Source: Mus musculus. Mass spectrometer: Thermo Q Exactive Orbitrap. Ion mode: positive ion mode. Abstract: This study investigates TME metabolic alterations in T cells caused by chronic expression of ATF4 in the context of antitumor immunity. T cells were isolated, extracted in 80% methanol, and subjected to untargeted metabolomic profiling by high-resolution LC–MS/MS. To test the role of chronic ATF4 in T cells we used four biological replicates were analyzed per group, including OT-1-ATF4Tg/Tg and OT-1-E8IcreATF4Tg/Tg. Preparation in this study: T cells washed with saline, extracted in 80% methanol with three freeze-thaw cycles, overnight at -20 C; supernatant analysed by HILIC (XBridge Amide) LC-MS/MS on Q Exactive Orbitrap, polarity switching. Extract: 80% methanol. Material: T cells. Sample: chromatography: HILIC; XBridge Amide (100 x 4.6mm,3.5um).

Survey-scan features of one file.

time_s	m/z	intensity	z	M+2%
698	318.8988	1.7e5	-	-
698	414.2144	1.6e5	-	-
698	258.8780	1.6e5	-	-
698	216.8675	1.4e5	-	-
698	512.8737	1.1e5	-	-
698	274.1047	1.1e5	-	-
698	276.9076	1.1e5	-	-
698	314.8439	9.8e4	-	-
698	358.8337	9.1e4	-	-
698	320.8779	8.2e4	-	-
698	310.0081	7.9e4	-	-
698	260.8574	7.3e4	-	-
698	360.8131	7.2e4	-	-
698	395.4100	6.9e4	-	-
698	416.8761	6.8e4	-	-
698	298.8127	5.0e4	-	-
698	514.8714	3.5e4	-	-
700	340.8806	2.9e5	-	-
700	496.8996	1.5e5	-	-
700	400.9204	1.3e5	-	-
700	248.9535	1.1e5	-	-
700	260.9339	8.7e4	-	-
700	120.9611	7.4e4	-	-
700	194.8987	4.6e4	-	-
701	146.9253	3.0e5	-	-
701	480.9256	2.7e5	-	-
701	302.9250	1.9e5	-	-
701	184.9198	1.2e5	-	-
701	326.8863	9.6e4	-	-
701	98.9186	9.3e4	-	-
701	330.9559	7.9e4	-	-
701	152.9748	5.8e4	-	-
701	163.9718	5.7e4	-	-
703	180.9871	4.3e5	-	-
703	266.9225	3.2e5	-	-
703	226.9302	3.1e5	-	-
703	96.9217	2.7e5	-	-
703	406.9096	2.4e5	-	-
703	310.9123	2.3e5	-	-
703	392.9153	1.7e5	-	-
703	192.0395	1.7e5	-	-
703	202.9594	1.3e5	-	-
703	548.9340	1.3e5	-	-
703	178.9247	1.2e5	-	-
703	288.9304	1.2e5	-	-
703	652.9173	1.1e5	-	-
703	80.9537	9.8e4	-	-
703	488.9134	9.6e4	-	-
703	570.9155	9.2e4	-	-
703	160.9586	8.7e4	-	-
703	447.0669	5.7e4	-	-
705	286.9512	4.2e5	-	-
705	546.9552	4.1e5	1	-
705	532.9600	3.2e5	-	-
705	554.9419	2.9e5	1	-
705	628.9571	2.5e5	-	-
705	450.9570	2.4e5	-	-
705	314.9824	2.4e5	-	-
705	232.9795	2.3e5	-	-
705	472.9390	2.3e5	-	-
705	173.1283	2.3e5	-	-
705	428.0361	1.6e5	-	-
705	168.9459	1.3e5	-	-
705	406.9672	9.2e4	-	-
705	534.9398	8.8e4	-	-
705	178.0238	8.7e4	-	-
705	556.9202	8.4e4	-	-
705	734.9200	7.6e4	-	-
706	260.9276	2.5e5	-	-
706	718.9465	2.5e5	-	-
706	636.9443	2.5e5	-	-
706	270.9569	1.3e5	-	-
706	450.0175	1.3e5	-	-
706	342.9300	1.2e5	-	-
706	396.9852	1.1e5	-	-
706	234.0245	1.1e5	-	-
706	471.9998	9.4e4	-	-
706	188.9532	5.8e4	-	-
708	104.9790	1.7e5	-	-
708	104.9835	1.3e5	-	-
708	128.9585	8.3e4	-	-
708	424.9330	7.2e4	-	-
708	720.9243	5.8e4	-	-
708	222.0047	5.5e4	-	-
708	802.9276	5.5e4	-	-
708	75.0553	5.5e4	-	-
711	694.9854	4.3e5	-	-
711	272.9568	3.5e5	-	-
711	669.9590	1.8e5	-	-
711	505.9534	1.3e5	-	-
711	882.9509	1.3e5	-	-
711	105.0458	1.2e5	-	-
711	268.9469	9.0e4	-	-
711	204.9401	5.7e4	-	-
711	205.9705	4.7e4	-	-
713	121.9743	1.5e5	-	-
713	105.0212	9.7e4	-	-
713	256.9982	9.2e4	-	-
714	187.0021	4.4e5	-	-
714	105.0044	1.9e5	-	-
